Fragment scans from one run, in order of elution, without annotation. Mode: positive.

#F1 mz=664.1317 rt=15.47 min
peak_list = [(184.0422, 9), (302.1519, 11), (303.0976, 10), (343.3063, 13), (440.5244, 9), (479.4266, 53), (508.0615, 9), (511.5140, 12), (518.4952, 26), (521.5318, 16), (523.4201, 14), (534.4867, 11), (544.4652, 11), (546.4191, 33), (547.4084, 10), (548.5295, 9), (552.2377, 16), (563.1706, 11), (566.5686, 15), (601.4812, 26), (602.4113, 13), (603.6682, 17), (604.3522, 11), (606.1165, 18), (607.4828, 22), (608.5046, 50), (618.3578, 20), (619.3461, 29), (621.3200, 76), (621.9689, 13), (628.4160, 10), (629.4946, 30), (633.1451, 9), (646.3628, 100), (647.6111, 62), (652.9723, 20)]

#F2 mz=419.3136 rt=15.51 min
peak_list = [(127.0219, 79), (148.9946, 16), (151.0727, 3), (167.2029, 3), (225.0333, 3), (265.3080, 19), (271.2725, 3), (275.2231, 100), (279.3160, 3), (293.2157, 32), (307.2770, 3), (315.2777, 2), (327.2025, 2), (331.1360, 3), (337.2959, 2), (338.3126, 3), (343.2658, 3), (345.2255, 3), (356.1480, 5), (359.2027, 6), (361.2240, 8), (369.2121, 2), (370.8762, 3), (373.3093, 4), (374.2370, 11), (375.2735, 2), (377.2390, 6), (383.2908, 6), (390.3769, 2), (391.3125, 5), (401.1836, 49), (402.1146, 9), (403.1362, 3), (410.4962, 6)]

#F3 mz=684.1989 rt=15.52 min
peak_list = [(103.0277, 3), (108.1058, 2), (129.0216, 3), (149.0443, 34), (167.0546, 7), (184.0721, 12), (221.0833, 37), (223.0629, 5), (225.0419, 33), (239.0938, 15), (281.0496, 11), (285.0081, 22), (299.0609, 14), (341.0166, 64), (355.0686, 65), (359.0273, 100), (400.9833, 13), (415.0259, 3), (418.9969, 6), (423.0868, 2), (429.0880, 38), (451.2708, 3), (457.0796, 2), (475.0008, 5), (477.1713, 2), (528.8310, 3), (603.2605, 2), (649.1396, 3)]

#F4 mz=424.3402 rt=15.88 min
peak_list = [(109.0308, 2), (123.1058, 2), (133.0921, 3), (147.1718, 2), (157.1442, 5), (165.1630, 2), (175.1241, 2), (179.0818, 2), (221.2080, 9), (230.1693, 26), (235.2487, 2), (245.2398, 18), (263.1802, 27), (270.2355, 5), (281.2029, 3), (295.0845, 3), (325.1384, 3), (350.2778, 4), (361.2997, 7), (364.1722, 6), (365.3096, 100), (366.2709, 6), (367.3191, 3), (379.2050, 23), (397.1370, 2), (406.1981, 40), (407.3509, 31)]

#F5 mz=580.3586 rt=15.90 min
peak_list = [(183.9774, 100), (323.0332, 2), (433.2897, 4), (434.2061, 4), (482.4447, 3), (517.3571, 4), (520.3409, 4), (522.5285, 5), (524.2278, 4), (535.4435, 8), (550.1941, 28), (562.3585, 12)]

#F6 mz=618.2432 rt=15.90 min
peak_list = [(104.1066, 32), (135.0797, 2), (166.9404, 2), (184.0722, 6), (185.0971, 100), (186.1049, 3), (206.0540, 2), (226.0129, 38), (229.0873, 3), (273.1797, 3), (288.9762, 10), (289.9847, 2), (305.9791, 22), (346.0099, 5), (457.2302, 8), (478.3265, 19), (515.3273, 3), (574.4003, 44), (600.2338, 2), (618.2432, 48)]

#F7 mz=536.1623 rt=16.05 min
peak_list = [(104.1067, 11), (147.0651, 4), (149.0442, 60), (167.0546, 13), (184.0725, 7), (221.0835, 13), (223.0624, 10), (225.0419, 4), (239.0934, 5), (281.0500, 77), (299.0606, 100), (326.9645, 8), (341.0166, 10), (344.9749, 27), (355.0702, 3), (359.0268, 16), (415.0349, 41), (417.8553, 7), (476.8695, 6)]

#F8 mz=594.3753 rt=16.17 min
peak_list = [(183.9969, 100), (496.4321, 2), (534.2350, 11), (535.2892, 23), (536.2908, 2), (550.3867, 2), (576.4549, 4), (577.3992, 2)]

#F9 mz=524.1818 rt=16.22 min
peak_list = [(184.0216, 100), (185.0128, 22), (186.0298, 5), (339.2220, 13), (419.2663, 4), (429.1272, 3), (461.0439, 8), (479.3096, 4), (505.3880, 67), (506.3400, 57)]

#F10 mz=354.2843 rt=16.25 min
peak_list = [(103.0419, 100), (175.0666, 70), (266.9980, 3), (309.2958, 5), (336.3720, 12), (337.2553, 31)]

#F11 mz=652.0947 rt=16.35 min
peak_list = [(170.9935, 12), (183.9569, 30), (460.6772, 2), (467.3913, 19), (477.3700, 2), (511.3997, 2), (539.1548, 3), (580.3203, 5), (589.6528, 3), (590.7288, 3), (591.3755, 3), (592.3684, 5), (596.2971, 2), (607.3991, 3), (608.7203, 3), (620.5659, 3), (633.4207, 7), (634.3804, 36), (635.0950, 100)]

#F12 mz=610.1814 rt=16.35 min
peak_list = [(104.1063, 3), (147.0648, 4), (149.0442, 42), (167.0548, 9), (184.0724, 42), (203.0062, 8), (206.0538, 3), (221.0832, 52), (225.0413, 6), (239.0937, 23), (266.9979, 17), (268.9779, 5), (281.0498, 32), (285.0084, 100), (299.0605, 46), (326.9643, 3), (339.0355, 3), (344.9744, 16), (355.0682, 78), (400.9829, 29), (415.0354, 7), (418.9929, 15)]

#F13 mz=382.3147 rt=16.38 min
peak_list = [(103.0749, 100), (123.1161, 8), (151.1455, 6), (280.8444, 5), (297.9405, 6), (327.6504, 6), (366.8705, 5), (378.0241, 7)]

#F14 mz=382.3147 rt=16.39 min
peak_list = [(100.1248, 2), (103.0995, 100), (126.1086, 3), (151.0769, 3), (175.1292, 49), (217.1314, 2), (220.2151, 3), (250.1794, 4), (276.3440, 2), (277.1548, 3), (283.2317, 5), (284.2514, 5), (300.3674, 2), (311.2338, 4), (319.3301, 10), (322.1556, 6), (323.3797, 3), (324.1331, 2), (326.8898, 2), (332.3044, 2), (337.2129, 33), (339.0126, 2), (340.2510, 4), (346.2448, 7), (347.2884, 5), (364.3588, 65), (365.2574, 17)]

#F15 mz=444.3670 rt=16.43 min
peak_list = [(103.0625, 8), (145.0464, 31), (157.0751, 6), (177.0690, 5), (195.1744, 5), (209.2192, 6), (213.1749, 5), (239.1034, 7), (241.1473, 12), (247.2324, 12), (255.2232, 5), (265.2731, 25), (269.1488, 9), (283.3438, 26), (287.2492, 5), (297.2521, 13), (321.2577, 5), (325.2091, 5), (327.2344, 5), (335.3182, 5), (339.2735, 8), (341.0683, 11), (363.2250, 19), (367.2612, 65), (368.3486, 9), (373.2313, 62), (381.2066, 50), (384.2414, 11), (385.2611, 100), (386.3335, 17), (398.7368, 20), (399.4120, 56), (408.2359, 5), (426.3265, 43), (427.4022, 34), (429.1845, 6)]

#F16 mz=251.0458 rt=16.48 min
peak_list = [(59.0584, 5), (99.0840, 3), (113.1139, 7), (117.0684, 15), (119.0872, 10), (121.1126, 4), (123.9250, 2), (125.0882, 3), (133.0709, 2), (135.1493, 5), (137.0785, 3), (149.1177, 9), (155.0629, 4), (159.0783, 3), (162.0398, 3), (163.0680, 4), (173.0844, 2), (175.1159, 49), (177.1195, 3), (180.2325, 3), (187.0201, 3), (189.1325, 7), (191.1727, 19), (193.1793, 19), (204.1065, 2), (205.1395, 8), (207.0349, 18), (208.1588, 7), (209.1049, 15), (209.9973, 4), (215.1120, 27), (222.0648, 3), (223.1273, 10), (231.2553, 2), (233.1031, 100), (234.0124, 7)]

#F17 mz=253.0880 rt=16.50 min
peak_list = [(95.1239, 4), (111.1372, 6), (123.0902, 6), (125.1108, 7), (135.1049, 2), (137.1004, 3), (139.1782, 5), (141.0523, 2), (151.1310, 2), (155.1496, 4), (165.1584, 2), (169.0719, 8), (175.0738, 9), (177.0583, 6), (183.1007, 6), (189.1647, 3), (193.1192, 28), (194.1102, 5), (195.1108, 39), (196.9175, 5), (207.1879, 17), (211.0402, 66), (211.9721, 7), (217.2160, 26), (225.2694, 5), (235.2652, 100), (236.2766, 10)]

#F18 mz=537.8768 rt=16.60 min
peak_list = [(104.1067, 2), (149.0441, 14), (150.0428, 3), (167.0547, 2), (184.0723, 14), (223.0632, 3), (263.8988, 2), (281.0499, 15), (282.0502, 9), (283.0471, 8), (299.0600, 14), (300.0612, 11), (301.0578, 10), (304.9027, 15), (322.9136, 22), (360.0297, 2), (360.8377, 10), (361.0218, 3), (415.0358, 3), (416.0357, 9), (417.0341, 12), (419.8507, 53), (435.8449, 8), (436.8533, 9), (453.8565, 10), (478.8631, 100)]

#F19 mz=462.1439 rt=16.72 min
peak_list = [(97.0644, 9), (99.0437, 25), (100.1116, 100), (101.0604, 7), (120.9648, 8), (129.9143, 7), (198.0328, 8), (220.1102, 7), (232.9816, 10), (250.9940, 14), (290.2823, 49), (308.2942, 42), (341.0155, 9), (341.3026, 11), (359.0269, 34), (429.6823, 8), (453.9805, 7)]

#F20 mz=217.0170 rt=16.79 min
peak_list = [(92.8580, 5), (108.9413, 5), (111.0735, 4), (115.0352, 16), (129.0362, 3), (133.1736, 4), (146.9958, 13), (155.1554, 85), (157.0837, 61), (157.9755, 11), (159.0676, 13), (162.9068, 3), (173.0710, 75), (174.9771, 42), (175.9500, 100), (185.2265, 3), (189.1416, 21), (198.1445, 2), (199.0530, 100), (199.9279, 7)]

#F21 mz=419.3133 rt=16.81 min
peak_list = [(85.1143, 9), (113.0948, 3), (123.0916, 2), (127.0574, 75), (148.9952, 16), (162.9499, 2), (167.1369, 3), (201.0706, 2), (239.1956, 5), (245.2079, 3), (263.1630, 3), (265.1696, 18), (275.0586, 100), (279.1722, 4), (283.1233, 5), (293.1086, 29), (293.9268, 4), (295.3597, 2), (298.0694, 4), (320.0650, 3), (338.1271, 2), (345.1192, 6), (346.1397, 3), (356.3425, 11), (359.1727, 5), (360.7768, 5), (363.1957, 10), (373.2072, 3), (374.1486, 14), (375.2531, 10), (379.9445, 4), (383.3323, 9), (387.2010, 74), (401.2192, 44), (402.0922, 16), (403.2085, 3)]

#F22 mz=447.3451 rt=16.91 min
peak_list = [(141.0419, 72), (149.0002, 10), (155.0594, 3), (157.0181, 3), (167.1422, 4), (275.2661, 3), (283.1166, 2), (289.0491, 100), (307.1406, 38), (321.3383, 3), (335.1239, 4), (340.8694, 3), (342.2627, 6), (343.0677, 2), (365.0598, 3), (384.3961, 5), (388.2872, 7), (389.3271, 3), (391.1177, 2), (401.2971, 2), (402.2322, 13), (403.3788, 5), (411.2509, 2), (411.9432, 2), (417.1851, 2), (429.2449, 26), (430.2336, 27), (431.0829, 72), (431.8357, 3), (439.1780, 4)]

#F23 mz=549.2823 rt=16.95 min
peak_list = [(125.0414, 2), (150.9315, 2), (159.1586, 3), (183.9911, 46), (185.1684, 12), (313.3079, 5), (341.3206, 3), (364.0412, 4), (373.3017, 3), (383.3580, 3), (407.4346, 3), (409.3157, 2), (419.3281, 3), (431.2686, 3), (435.1707, 8), (444.3443, 7), (447.3401, 2), (451.4084, 3), (452.4370, 5), (460.5482, 4), (461.2605, 7), (461.9972, 3), (469.4105, 3), (473.3702, 4), (486.4161, 6), (489.4683, 12), (491.4076, 8), (493.3530, 3), (504.4814, 10), (511.2774, 3), (513.4653, 5), (514.4241, 5), (530.4814, 11), (531.4532, 100), (532.4598, 14), (540.8973, 7)]

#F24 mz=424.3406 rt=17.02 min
peak_list = [(123.0684, 3), (263.2727, 19), (361.3171, 4), (365.3073, 100), (366.2084, 7), (379.3755, 10), (388.3504, 2), (406.3892, 14), (407.4460, 10)]

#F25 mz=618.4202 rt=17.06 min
peak_list = [(185.0911, 2), (249.0780, 7), (291.2185, 13), (293.1811, 3), (335.2394, 10), (379.2867, 2), (475.2335, 14), (477.4025, 6), (478.4627, 2), (515.4365, 3), (544.3691, 2), (555.6119, 3), (559.4305, 4), (560.2996, 4), (573.3813, 7), (574.4352, 100), (575.4886, 7), (582.2161, 2), (600.3966, 11), (601.4468, 31)]

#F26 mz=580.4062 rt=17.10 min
peak_list = [(183.9962, 100), (217.0115, 5), (295.2097, 5), (314.3279, 3), (320.7688, 4), (337.1442, 4), (364.2745, 6), (408.2967, 4), (417.4388, 5), (419.3091, 8), (421.3496, 3), (422.1674, 3), (433.2339, 5), (439.3145, 38), (463.4987, 5), (475.4718, 10), (482.3932, 17), (499.2805, 4), (506.2742, 7), (507.3987, 4), (517.3618, 19), (519.2720, 7), (520.3447, 13), (522.4470, 36), (523.3961, 4), (524.3090, 19), (529.2701, 5), (534.2779, 5), (535.3442, 17), (537.2282, 26), (544.4389, 6), (545.4306, 7), (550.2693, 13), (562.3685, 35), (563.4291, 19), (564.1452, 5)]

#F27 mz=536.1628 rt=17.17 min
peak_list = [(104.1066, 4), (147.0647, 4), (149.0442, 57), (167.0546, 12), (184.0723, 7), (195.0014, 3), (221.0833, 11), (223.0624, 10), (225.0417, 4), (239.0937, 5), (281.0499, 75), (299.0604, 100), (326.9641, 6), (341.0164, 10), (344.9749, 23), (355.0691, 2), (359.0271, 16), (415.0349, 45), (417.8537, 3), (476.8694, 4), (503.1006, 2)]

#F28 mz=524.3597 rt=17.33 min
peak_list = [(104.1066, 46), (105.1099, 8), (167.9788, 8), (184.0724, 100), (185.0761, 23), (186.0768, 12), (339.2889, 2), (463.2173, 33), (481.2276, 2), (505.3445, 4), (506.3509, 6), (524.3606, 27)]

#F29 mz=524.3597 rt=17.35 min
peak_list = [(184.0375, 22), (185.0079, 6), (339.3167, 14), (419.2978, 4), (463.2785, 21), (464.2967, 3), (479.3400, 3), (505.4120, 47), (506.3777, 100)]

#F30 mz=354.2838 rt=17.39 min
peak_list = [(103.0563, 100), (175.0863, 68), (267.0334, 6), (282.2866, 3), (294.1465, 2), (309.2273, 6), (336.3285, 12), (337.2278, 34)]

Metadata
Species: Mus musculus
Acquired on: LTQ Orbitrap Velos Pro
Time: 2 days
Material: lung
Method: lipidomics LC-MS/MS positive mode, LTQ Orbitrap Velos Pro
Dataset: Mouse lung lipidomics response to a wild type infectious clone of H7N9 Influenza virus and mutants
